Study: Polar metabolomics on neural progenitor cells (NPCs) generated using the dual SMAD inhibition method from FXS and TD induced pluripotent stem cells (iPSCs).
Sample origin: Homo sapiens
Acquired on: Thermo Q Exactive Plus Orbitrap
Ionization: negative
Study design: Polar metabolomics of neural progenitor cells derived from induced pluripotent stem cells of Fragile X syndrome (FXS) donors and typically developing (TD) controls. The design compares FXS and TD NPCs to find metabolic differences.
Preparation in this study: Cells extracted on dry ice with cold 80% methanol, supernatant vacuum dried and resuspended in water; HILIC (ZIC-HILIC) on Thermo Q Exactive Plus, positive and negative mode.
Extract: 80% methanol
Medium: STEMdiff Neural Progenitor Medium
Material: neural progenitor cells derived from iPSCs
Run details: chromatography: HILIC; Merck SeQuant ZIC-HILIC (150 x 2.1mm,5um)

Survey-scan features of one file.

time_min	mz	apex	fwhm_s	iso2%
0.18	103.039	1.3e5	14	-
0.28	125.054	1.4e5	6	-
0.28	195.067	1.2e5	12	-
0.30	106.036	2.3e5	13	-
0.32	107.049	2.9e5	13	-
0.32	115.002	2.1e5	17	-
0.40	106.036	3.7e5	6	-
0.40	106.043	3.3e5	17	-
0.40	132.038	3.2e5	9	-
0.40	220.083	3.0e5	4	-
0.40	201.041	2.4e5	7	-
0.40	122.054	2.3e5	10	-
0.40	141.019	2.2e5	6	-
0.40	197.057	2.1e5	9	-
0.40	131.060	2.1e5	20	-
0.40	170.071	2.0e5	9	-
0.40	179.093	1.8e5	14	-
0.40	188.046	1.7e5	9	-
0.40	108.027	1.7e5	13	-
0.40	130.086	1.7e5	14	-
0.40	207.052	1.6e5	20	-
0.40	173.065	1.6e5	7	-
0.40	103.029	1.6e5	14	-
0.40	192.052	1.6e5	13	-
0.40	163.025	1.6e5	16	-
0.40	165.066	1.5e5	7	-
0.40	156.040	1.4e5	9	-
0.40	107.031	1.4e5	7	-
0.40	178.025	1.2e5	6	-
0.40	96.031	1.2e5	9	-
0.42	106.043	3.0e5	10	-
0.42	148.070	1.7e5	14	-
0.42	181.051	1.6e5	14	-
0.42	204.052	1.6e5	14	-
0.42	174.030	1.5e5	13	-
0.42	190.080	1.4e5	14	-
0.42	120.032	1.4e5	11	-
0.42	106.045	1.3e5	12	-
0.42	178.081	1.3e5	16	-
0.42	219.052	1.3e5	16	-
0.47	212.075	1.4e5	20	-
0.51	109.051	1.8e5	13	-
0.51	214.092	1.5e5	13	-
0.51	101.034	1.3e5	11	-
0.54	109.003	5.8e5	6	-
0.54	142.040	5.3e5	16	-
0.54	146.046	3.9e5	7	-
0.54	139.014	3.1e5	20	-
0.54	192.077	2.7e5	16	-
0.54	164.057	2.7e5	10	-
0.54	217.084	2.4e5	4	-
0.54	215.104	2.4e5	4	-
0.54	167.045	2.3e5	4	-
0.54	189.089	2.2e5	4	-
0.54	131.009	2.1e5	6	-
0.54	195.051	2.1e5	22	-
0.54	148.014	2.0e5	4	-
0.54	188.082	2.0e5	26	-
0.54	192.088	2.0e5	20	-
0.54	142.061	1.9e5	10	-
0.54	176.065	1.9e5	9	-
0.54	208.072	1.6e5	13	-
0.54	148.087	1.6e5	4	-
0.54	145.059	1.6e5	24	-
0.54	198.041	1.5e5	6	-
0.54	208.062	1.5e5	16	-
0.54	206.056	1.5e5	9	-
0.54	162.041	1.5e5	14	-
0.54	178.081	1.5e5	14	-
0.54	205.109	1.4e5	10	-
0.54	165.066	1.4e5	6	-
0.56	73.028	1.6e5	17	-
0.56	209.067	1.5e5	13	-
0.59	96.968	1.4e5	7	-
0.61	107.049	2.8e5	14	-
0.61	172.957	1.9e5	14	-
0.63	106.035	2.7e5	17	-
0.68	122.024	1.7e5	6	-
0.68	124.047	1.5e5	13	-
0.71	134.046	2.3e5	9	-
0.71	169.061	1.8e5	13	-
0.71	219.052	1.7e5	6	-
0.71	120.032	1.6e5	7	-
0.71	148.087	1.4e5	9	-
0.71	203.076	1.2e5	7	-
0.73	106.047	2.7e5	20	-
0.73	108.008	1.4e5	6	-
0.80	103.029	2.3e5	24	-
0.83	193.072	1.1e6	7	-
0.83	243.100	1.1e6	4	-
0.83	118.003	8.8e5	9	-
0.83	223.073	8.0e5	3	-
0.83	226.073	8.0e5	3	-
0.83	224.094	7.6e5	4	-
0.83	227.105	6.6e5	4	-
0.83	257.116	6.6e5	3	-
0.83	76.987	6.4e5	29	-
0.83	187.098	6.1e5	6	-
0.83	106.036	6.0e5	9	-
0.83	220.083	6.0e5	3	-
0.83	116.034	5.4e5	24	-
0.83	152.082	5.3e5	59	-
0.83	180.040	5.0e5	65	-
0.83	282.111	4.8e5	3	-
0.83	163.025	4.7e5	4	-
0.83	164.057	4.7e5	24	-
0.83	168.077	4.4e5	16	-
0.83	139.014	4.3e5	19	-
0.83	170.071	4.3e5	9	-
0.83	175.025	4.3e5	7	-
0.83	253.121	4.3e5	3	-
0.83	226.084	4.2e5	3	-
0.83	258.100	3.9e5	4	-
0.83	93.027	3.9e5	23	-
0.83	163.069	3.7e5	44	-
0.83	234.099	3.6e5	4	-
0.83	156.040	3.6e5	14	-
0.83	192.088	3.5e5	16	-
0.83	254.105	3.5e5	3	-
0.83	141.019	3.5e5	9	-
0.83	181.072	3.4e5	26	-
0.83	151.025	3.4e5	6	-
0.83	195.052	3.3e5	11	-
0.83	241.120	3.3e5	3	-
0.83	245.115	3.3e5	3	-
0.83	134.046	3.2e5	7	-
0.83	178.081	3.1e5	22	-
0.83	129.029	3.1e5	24	-
0.83	174.030	3.0e5	10	-
0.83	185.057	3.0e5	6	-
0.83	215.057	2.9e5	19	-
0.83	148.014	2.9e5	17	-
0.83	153.041	2.9e5	14	-
0.83	93.019	2.9e5	24	-
0.83	250.085	2.9e5	4	-
0.83	211.081	2.9e5	7	-
0.83	263.105	2.7e5	4	-
0.83	203.068	2.7e5	6	-
0.83	233.104	2.7e5	4	-
0.83	181.051	2.7e5	11	-
0.83	232.120	2.7e5	4	-
0.83	186.066	2.6e5	10	-
0.83	126.066	2.6e5	13	-
0.83	122.023	2.6e5	32	-
0.83	195.067	2.5e5	13	-
0.83	236.094	2.5e5	4	-
0.83	109.051	2.5e5	7	-
0.83	188.065	2.5e5	7	-
0.83	188.046	2.5e5	7	-
0.83	80.024	2.4e5	17	-
0.83	271.131	2.4e5	4	-
0.83	202.109	2.4e5	6	-
0.83	247.095	2.2e5	4	-
0.83	96.031	2.1e5	10	-
0.83	148.087	2.1e5	13	-
0.83	112.058	2.0e5	9	-
0.83	231.063	2.0e5	4	-
0.83	261.110	1.9e5	6	-
0.83	223.083	1.9e5	10	-
0.83	143.081	1.9e5	32	-
0.83	105.032	1.9e5	7	-
0.83	229.092	1.9e5	4	-
0.83	309.122	1.8e5	4	-
0.83	256.103	1.7e5	4	-
0.83	287.090	1.7e5	7	-
0.83	299.126	1.6e5	4	-
0.83	229.120	1.6e5	4	-
0.83	272.127	1.5e5	4	-
0.83	224.068	1.5e5	4	-
0.87	124.039	2.2e5	17	-
0.87	130.086	1.9e5	6	-
0.87	139.069	1.9e5	9	-
0.90	75.007	1.2e6	49	-
0.90	132.029	3.6e5	14	-
0.90	96.019	2.7e5	11	-
0.90	107.049	2.6e5	19	-
0.90	173.065	2.1e5	7	-
0.90	82.048	1.9e5	16	-
0.90	109.014	1.5e5	7	-
0.90	84.021	1.5e5	6	-
0.90	162.959	1.4e5	6	-
0.92	172.957	2.2e5	6	-
0.92	220.101	2.1e5	4	-
0.97	100.998	1.1e6	6	-
0.97	134.045	2.7e5	4	-
0.97	154.025	2.6e5	36	-
0.97	162.041	2.5e5	9	-
0.97	174.049	2.4e5	13	-
0.97	106.004	2.4e5	9	-
0.97	102.018	2.2e5	9	-
0.97	94.036	2.2e5	17	-
0.97	124.998	1.9e5	7	-
0.97	217.092	1.8e5	9	-
0.99	188.046	2.0e5	32	-
0.99	215.076	1.5e5	6	-
0.99	204.077	1.4e5	6	-
0.99	208.072	1.4e5	11	-
1.04	145.038	1.7e5	11	-
1.06	134.046	3.6e5	11	-
1.06	205.109	1.9e5	14	-
1.06	84.021	1.7e5	7	-
1.09	132.029	3.7e5	6	-
1.09	72.008	2.9e5	77	-
1.09	199.098	2.8e5	66	-
1.09	166.025	2.8e5	53	-
1.09	126.066	2.8e5	64	-
1.09	101.034	2.8e5	24	-
1.09	201.041	2.8e5	50	-
1.09	110.071	2.6e5	24	-
1.09	163.025	2.3e5	7	-
1.09	186.066	2.3e5	17	-
1.09	73.028	1.9e5	17	-
1.09	202.109	1.9e5	10	-
1.09	142.061	1.8e5	6	-
1.09	169.061	1.6e5	11	-
1.09	217.109	1.6e5	14	-
1.09	80.024	1.5e5	7	-
1.09	126.055	1.4e5	9	-
1.09	197.046	1.3e5	6	-
1.09	102.018	1.3e5	6	-
1.11	192.041	2.7e5	49	-
1.11	130.050	2.0e5	20	-
1.11	151.025	1.8e5	10	-
1.11	112.014	1.3e5	6	-
1.11	196.072	1.2e5	6	-
1.14	130.086	1.7e5	7	-
1.14	182.963	1.6e5	9	-
1.14	162.959	1.6e5	10	-
1.18	107.049	2.9e5	14	-
1.21	148.087	2.2e5	10	-
1.21	283.131	1.9e5	20	-
1.21	166.097	1.5e5	10	-
1.23	106.036	4.8e5	13	-
1.23	176.093	3.0e5	37	-
1.23	112.003	2.9e5	52	-
1.23	122.043	1.7e5	14	-
1.23	212.075	1.5e5	14	-
1.26	106.048	5.0e5	19	-
1.26	92.013	4.2e5	61	-
1.26	148.070	2.9e5	34	-
1.26	145.059	2.8e5	33	-
1.26	129.045	2.6e5	36	-
1.26	141.020	2.3e5	9	-
1.26	120.043	2.1e5	9	-
1.26	174.049	1.9e5	10	-
1.26	126.055	1.5e5	6	-
1.28	85.003	4.3e5	22	-
1.28	112.998	2.9e5	30	-
1.28	96.019	2.7e5	19	-
1.28	133.014	2.6e5	17	-
1.28	109.051	2.6e5	19	-
1.28	131.009	2.4e5	7	-
1.28	142.061	2.1e5	6	-
1.28	203.068	1.9e5	10	-
1.28	162.041	1.9e5	17	-
1.28	133.998	1.6e5	6	-
1.28	156.030	1.5e5	9	-
1.30	132.029	4.1e5	20	-
1.30	167.045	2.4e5	42	-
1.30	219.052	2.2e5	26	-
1.30	109.998	2.1e5	16	-
1.30	147.038	2.0e5	17	-
1.30	165.066	1.8e5	6	-
1.30	220.101	1.3e5	14	-
1.33	134.046	3.8e5	34	-
1.33	107.049	2.9e5	9	-
1.33	215.104	2.7e5	64	-
1.33	198.041	2.5e5	10	-
1.33	163.050	2.3e5	11	-
1.33	205.109	2.3e5	13	-
1.33	214.092	2.1e5	19	-
1.33	83.000	2.1e5	6	-
1.33	94.036	2.1e5	10	-
1.33	223.083	2.1e5	3	-
1.33	106.004	2.0e5	9	-
1.33	202.109	1.6e5	10	-
1.33	195.088	1.5e5	9	-
1.35	110.071	2.6e5	20	-
1.35	91.021	2.0e5	27	-
1.37	172.957	2.1e5	13	-
1.37	96.976	1.8e5	16	-
1.37	73.028	1.7e5	19	-
1.40	174.086	2.5e5	19	-
1.40	171.138	2.5e5	32	-
1.40	101.982	2.4e5	6	-
1.40	217.109	1.9e5	10	-
1.40	111.038	1.3e5	7	-
1.45	76.003	1.1e6	44	-
1.45	100.998	9.7e5	10	-
1.45	186.066	2.2e5	11	-
1.45	154.025	2.0e5	10	-
1.45	84.021	1.6e5	19	-
1.45	139.069	1.6e5	7	-
1.45	130.050	1.6e5	10	-
1.45	165.066	1.4e5	6	-
1.47	148.014	2.7e5	33	-
1.47	151.025	2.6e5	29	-
1.47	148.087	2.0e5	30	-
1.47	143.081	1.3e5	6	-
1.49	95.979	2.1e5	24	-
1.52	205.109	1.9e5	13	-
1.52	217.092	1.6e5	9	-
1.54	106.036	4.5e5	4	-
1.54	203.076	2.1e5	13	-
1.54	297.122	1.2e5	4	-
1.57	185.057	2.1e5	16	-
1.57	162.959	1.6e5	9	-
1.57	156.030	1.5e5	6	-
1.57	122.966	1.4e5	6	-
1.59	219.052	2.3e5	23	-
1.59	130.050	1.8e5	9	-
1.59	112.014	1.5e5	14	-
1.64	163.025	2.5e5	20	-
1.64	167.045	2.0e5	11	-
1.64	211.081	1.7e5	10	-
1.64	198.041	1.6e5	13	-
1.64	105.032	1.4e5	6	-
1.66	121.003	5.3e5	61	-
1.66	125.071	4.7e5	144	-
1.66	160.070	4.6e5	27	-
1.66	164.057	4.2e5	60	-
1.66	103.029	3.3e5	30	-
1.66	181.051	3.1e5	63	-
1.66	110.071	2.9e5	7	-
1.66	201.041	2.9e5	46	-
1.66	141.019	2.8e5	22	-
1.66	171.030	2.8e5	22	-
1.66	120.032	2.8e5	27	-
1.66	134.058	2.7e5	46	-
1.66	109.051	2.5e5	19	-
1.66	217.109	2.5e5	13	-
1.66	163.050	2.3e5	7	-
1.66	174.086	2.2e5	16	-
1.66	93.019	2.2e5	6	-
1.66	173.065	2.1e5	7	-
1.66	129.045	2.1e5	11	-
1.66	178.080	2.1e5	40	-
1.66	106.075	1.9e5	7	-
1.66	193.036	1.8e5	11	-
1.66	206.056	1.8e5	7	-
1.66	202.109	1.7e5	7	-
1.66	106.016	1.7e5	7	-
1.66	107.031	1.7e5	9	-
1.66	108.008	1.6e5	20	-
1.66	212.075	1.5e5	10	-
1.66	77.013	1.5e5	6	-
1.66	244.095	1.4e5	9	-
1.66	266.105	1.3e5	4	-
1.66	150.049	1.3e5	7	-
1.66	231.108	1.2e5	4	-
1.66	140.034	1.2e5	7	-
1.69	73.015	6.0e5	187	-
1.69	106.036	4.6e5	10	-
1.69	198.953	2.7e5	30	-
1.69	106.004	2.0e5	19	-
1.71	95.979	2.3e5	26	-
1.73	299.090	1.3e5	4	-
1.76	194.905	2.5e5	6	-
1.76	122.024	2.1e5	21	-
1.78	137.060	2.5e5	17	-
1.78	265.121	2.4e5	58	-
1.78	170.996	1.9e5	10	-
1.78	94.036	1.9e5	6	-
1.78	265.096	1.5e5	7	-
1.81	773.534	6.3e5	10	-
1.81	134.046	3.9e5	63	-
1.81	176.093	2.9e5	20	-
1.81	144.043	2.1e5	11	-
1.81	217.109	2.0e5	9	-
1.81	242.116	1.4e5	19	-
1.83	122.071	8.1e5	188	-
1.83	95.060	6.6e5	288	-
1.83	131.043	6.2e5	10	-
1.83	135.038	5.8e5	104	-
1.83	123.066	5.2e5	10	-
1.83	137.071	5.1e5	87	-
1.83	119.048	4.8e5	47	-
1.83	747.519	4.5e5	7	-
1.83	108.044	4.1e5	98	-
1.83	192.088	4.1e5	44	-
1.83	179.093	3.6e5	70	-
1.83	83.032	3.5e5	79	-
1.83	271.095	3.5e5	9	-
1.83	186.066	3.5e5	34	-
1.83	192.041	3.3e5	75	-
1.83	176.065	3.3e5	46	-
1.83	207.052	3.1e5	60	-
1.83	162.041	3.1e5	10	-
1.83	160.087	3.1e5	13	-
1.83	129.045	3.0e5	13	-
1.83	156.040	3.0e5	43	-
1.83	151.025	2.9e5	7	-
1.83	101.982	2.8e5	14	-
1.83	174.086	2.6e5	7	-
1.83	190.081	2.5e5	49	-
1.83	228.052	2.4e5	31	-
1.83	171.030	2.3e5	9	-
1.83	101.034	2.3e5	19	-
1.83	188.065	2.3e5	27	-
1.83	122.043	2.1e5	10	-
